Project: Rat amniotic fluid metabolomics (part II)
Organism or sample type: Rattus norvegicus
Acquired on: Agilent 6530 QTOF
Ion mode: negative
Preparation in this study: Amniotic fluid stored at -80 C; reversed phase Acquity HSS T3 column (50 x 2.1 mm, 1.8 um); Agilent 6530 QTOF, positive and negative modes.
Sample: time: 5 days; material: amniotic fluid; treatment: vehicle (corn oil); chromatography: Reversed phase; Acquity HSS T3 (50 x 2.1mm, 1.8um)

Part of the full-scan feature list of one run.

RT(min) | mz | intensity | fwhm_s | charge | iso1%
6.36 | 429.116 | 1.8e3 | 6 | 1 | 31
6.36 | 397.106 | 1.8e3 | 6 | 1 | 18
6.37 | 190.927 | 1.1e3 | 14 | - | -
6.37 | 191.025 | 9.7e2 | 6 | - | -
6.39 | 300.902 | 9.8e2 | 32 | - | -
6.45 | 132.867 | 2.2e3 | 293 | - | -
6.45 | 317.075 | 1.5e3 | 7 | - | -
6.46 | 165.053 | 9.4e2 | 7 | - | -
6.47 | 304.914 | 1.6e3 | 100 | - | -
6.48 | 250.091 | 1.2e3 | 7 | - | -
6.53 | 338.087 | 1.5e3 | 6 | - | -
6.56 | 189.044 | 9.8e2 | 5 | - | -
6.58 | 283.133 | 2.3e3 | 7 | 1 | 26
6.59 | 413.122 | 3.3e3 | 7 | 1 | 21
6.59 | 190.928 | 1.2e3 | 19 | - | -
6.60 | 403.094 | 1.3e3 | 5 | - | -
6.61 | 381.111 | 1.9e3 | 8 | 1 | 28
6.62 | 131.074 | 1.0e3 | 7 | - | -
6.66 | 283.083 | 3.2e3 | 6 | 1 | 14
6.66 | 241.119 | 1.1e3 | 6 | - | -
6.66 | 131.072 | 1.1e3 | 8 | - | -
6.67 | 235.925 | 1.2e3 | 98 | - | -
6.69 | 197.023 | 1.2e3 | 38 | - | -
6.71 | 273.091 | 1.5e3 | 8 | - | -
6.71 | 300.902 | 1.0e3 | 44 | - | -
6.72 | 378.918 | 1.1e3 | 29 | - | -
6.72 | 346.093 | 9.9e2 | 5 | - | -
6.74 | 232.916 | 1.8e3 | 127 | - | -
6.77 | 102.957 | 2.8e3 | 188 | - | -
6.80 | 172.097 | 3.0e3 | 6 | - | -
6.80 | 104.954 | 1.1e3 | 65 | - | -
6.81 | 191.020 | 1.0e3 | 5 | - | -
6.85 | 175.049 | 1.2e3 | 3 | - | -
6.88 | 192.066 | 1.8e3 | 7 | - | -
6.89 | 230.955 | 9.4e2 | 22 | - | -
6.91 | 248.961 | 1.8e3 | 135 | - | -
6.91 | 178.974 | 1.6e3 | 5 | - | -
6.95 | 982.990 | 1.1e3 | 59 | - | -
6.96 | 199.010 | 2.1e3 | 4 | - | -
6.96 | 268.065 | 1.4e3 | 11 | - | -
